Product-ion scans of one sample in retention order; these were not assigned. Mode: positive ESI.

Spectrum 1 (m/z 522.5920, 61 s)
strong (>30%): 522.597
medium (5-30%): 226.953
weak (<5%): 184.895 210.057 385.172 386.175 388.202 439.155 443.165 453.171 456.139 460.156 464.546 469.914 492.781 501.161 519.337 520.575

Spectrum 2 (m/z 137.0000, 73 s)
strong (>30%): 97.994 107.000 116.005
medium (5-30%): 89.977 107.993 108.994 109.015 110.996 117.004 117.931 118.000 118.993 123.011 123.995 125.011 134.978
weak (<5%): 101.896 120.989

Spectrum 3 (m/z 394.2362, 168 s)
strong (>30%): 376.228 394.240
medium (5-30%): 193.125 228.091 275.097 281.163 294.105 314.112 337.174 344.206 358.220 359.223 368.456 370.093 374.216 377.233 378.237 384.728

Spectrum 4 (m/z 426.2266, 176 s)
strong (>30%): 358.183 390.208 408.220
medium (5-30%): 152.050 208.081 268.098 322.158 340.171 354.191 359.189 360.188 372.200 391.213 392.212 406.203 409.223 424.226 426.227

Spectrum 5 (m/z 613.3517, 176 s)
strong (>30%): 164.106 483.246 596.333 597.339
medium (5-30%): 121.066 133.065 161.061 232.090 251.125 274.142 324.175 342.168 370.169 404.252 455.238 484.252 598.338 613.355

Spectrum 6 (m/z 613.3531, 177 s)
strong (>30%): 164.108 483.248 484.252 596.331 597.335
medium (5-30%): 117.058 121.063 161.059 165.108 246.149 327.106 370.167 404.252 444.249 504.276 573.020 598.350 613.355

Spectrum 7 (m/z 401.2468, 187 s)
strong (>30%): 401.249
medium (5-30%): 114.128 149.100 214.138 228.136 241.141 270.256 272.127 335.105 345.128 346.160 352.186 355.223 363.184 369.247 383.216 398.690 399.226

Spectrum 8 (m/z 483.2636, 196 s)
strong (>30%): 275.075 383.179 455.261 483.268
medium (5-30%): 276.078 286.090 384.183 456.265
weak (<5%): 185.040 231.127 240.984 309.071 314.133 325.232 385.181 386.185 429.979 457.268

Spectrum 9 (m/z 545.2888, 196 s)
strong (>30%): 331.103 471.218 545.292
medium (5-30%): 166.047 185.044 252.059 287.076 381.230 386.048 401.174 415.157 443.183 445.195 455.189 472.221 473.227 527.280 543.270

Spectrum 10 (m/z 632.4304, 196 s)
strong (>30%): 632.435
medium (5-30%): 179.020 390.164 630.418
weak (<5%): 95.086 212.057 225.265 266.182 303.187 333.173 375.230 430.218 431.214 450.816 459.161 509.850 514.863 553.351

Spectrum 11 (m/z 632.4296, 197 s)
strong (>30%): 632.437
medium (5-30%): 630.411
weak (<5%): 136.971 209.034 225.161 229.111 288.041 327.149 331.160 361.241 400.209 410.183 432.376 458.326 524.960 544.238 545.294 617.327

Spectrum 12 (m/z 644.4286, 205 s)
strong (>30%): 644.437
medium (5-30%): 109.100 188.094 204.112 228.007 243.136 274.140 347.201 385.201 489.827 521.224 530.331 537.509 560.254 565.126 577.177 634.724 642.381

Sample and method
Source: Cyanobacteria
MS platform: maXis
Preparation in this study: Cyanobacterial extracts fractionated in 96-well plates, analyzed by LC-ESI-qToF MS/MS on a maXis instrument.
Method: LC-ESI-qToF MS/MS, maXis
Study: Cyanobacteria
Repository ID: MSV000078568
